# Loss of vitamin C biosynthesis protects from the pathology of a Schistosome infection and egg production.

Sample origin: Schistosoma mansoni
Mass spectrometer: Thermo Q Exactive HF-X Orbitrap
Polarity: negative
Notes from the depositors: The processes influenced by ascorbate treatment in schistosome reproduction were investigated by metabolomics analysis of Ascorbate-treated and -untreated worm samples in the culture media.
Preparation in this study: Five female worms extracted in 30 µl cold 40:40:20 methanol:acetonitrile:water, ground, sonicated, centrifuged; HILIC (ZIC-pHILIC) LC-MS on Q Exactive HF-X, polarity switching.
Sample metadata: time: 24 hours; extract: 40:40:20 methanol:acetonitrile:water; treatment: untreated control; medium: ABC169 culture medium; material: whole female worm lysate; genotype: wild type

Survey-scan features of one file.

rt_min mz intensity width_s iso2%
6.87 168.836 5.7e6 5 -
6.89 114.056 2.1e7 7 -
6.89 119.035 1.4e7 9 -
6.89 170.833 9.2e6 9 -
6.89 172.830 4.1e6 9 -
6.89 94.981 3.4e6 6 -
6.90 89.024 2.3e7 9 -
6.90 94.981 5.9e6 7 -
6.90 181.072 3.5e6 10 -
6.92 89.024 2.1e7 5 -
6.94 114.056 2.7e7 21 -
6.94 168.836 5.6e6 5 -
6.96 215.033 5.5e7 6 -
6.98 237.091 1.4e7 6 -
6.98 119.035 9.3e6 5 -
7.00 89.024 2.0e7 5 -
7.00 170.833 3.4e6 7 -
7.02 215.033 6.3e7 6 -
7.11 88.040 6.4e6 3 -
7.13 88.040 9.8e6 6 -
7.17 94.981 1.6e8 9 -
7.17 237.092 1.3e8 3 -
7.17 130.087 1.7e7 5 -
7.17 197.808 1.1e7 6 -
7.17 141.017 1.0e7 6 -
7.17 128.035 9.6e6 6 -
7.17 189.040 7.8e6 5 -
7.17 275.044 6.9e6 3 -
7.17 164.072 5.1e6 5 -
7.19 89.024 2.2e7 13 -
7.19 259.130 3.4e6 7 -
7.21 88.040 6.4e7 7 -
7.21 367.105 2.1e7 22 3
7.21 366.109 5.3e6 22 48
7.27 215.033 1.5e8 9 -
7.27 88.040 1.1e8 8 -
7.27 89.024 1.8e7 3 -
7.27 114.056 1.3e7 19 -
7.27 135.030 1.0e7 6 2
7.28 88.040 1.3e8 6 -
7.30 121.030 1.0e7 5 -
7.32 89.024 1.7e7 5 -
7.32 89.044 4.7e6 5 -
7.34 316.117 2.2e7 12 2
7.34 216.036 1.0e7 22 -
7.34 113.024 8.5e6 10 -
7.34 245.114 4.5e6 14 -
7.36 242.080 5.5e7 11 1
7.36 292.072 1.3e7 11 31
7.36 71.014 3.7e6 19 -
7.36 88.025 3.4e6 7 -
7.38 89.024 1.7e7 19 -
7.38 119.035 1.5e7 72 -
7.40 118.051 3.3e7 7 -
7.40 179.056 1.7e7 19 -
7.40 239.077 7.6e6 20 -
7.42 215.033 1.7e8 14 -
7.42 217.030 5.5e7 23 -
7.42 119.035 1.1e7 5 -
7.42 113.024 7.8e6 8 -
7.42 268.104 4.8e6 10 -
7.42 101.024 3.4e6 30 -
7.44 88.040 3.0e8 8 -
7.47 166.023 1.0e7 12 -
7.51 88.040 3.0e8 15 -
7.53 121.029 4.4e7 16 -
7.53 94.981 1.5e7 5 -
7.53 237.091 5.6e6 5 -
7.53 141.017 4.9e6 9 -
7.59 145.062 1.7e8 7 -
7.59 96.970 6.2e6 16 -
7.61 165.019 2.3e8 17 1
7.61 170.833 3.7e6 10 46
7.61 122.033 3.6e6 16 -
7.62 121.029 5.8e7 5 -
7.62 96.970 6.4e6 6 -
7.62 130.957 4.0e6 9 -
7.64 88.040 4.7e7 6 -
7.64 181.038 5.0e6 8 28
7.66 145.062 2.2e8 7 1
7.66 128.035 1.4e7 22 -
7.66 127.051 8.5e6 7 -
7.66 245.114 8.4e6 9 -
7.66 131.046 4.8e6 7 -
7.72 131.046 6.5e6 8 -
7.74 155.002 1.3e7 61 3
7.76 166.029 6.0e7 11 4
7.76 121.029 3.8e7 7 -
7.76 89.024 1.2e7 20 -
7.76 124.007 4.5e6 11 -
7.78 88.040 4.3e7 10 -
7.79 114.056 7.8e6 31 -
7.81 146.046 4.2e7 9 -
7.81 131.046 1.5e7 9 -
7.81 540.053 1.3e7 10 3
7.81 74.025 8.7e6 8 -
7.81 662.102 3.7e6 10 4
7.85 88.041 3.1e7 5 -
7.87 104.035 1.1e7 6 -
7.87 231.099 5.7e6 8 -
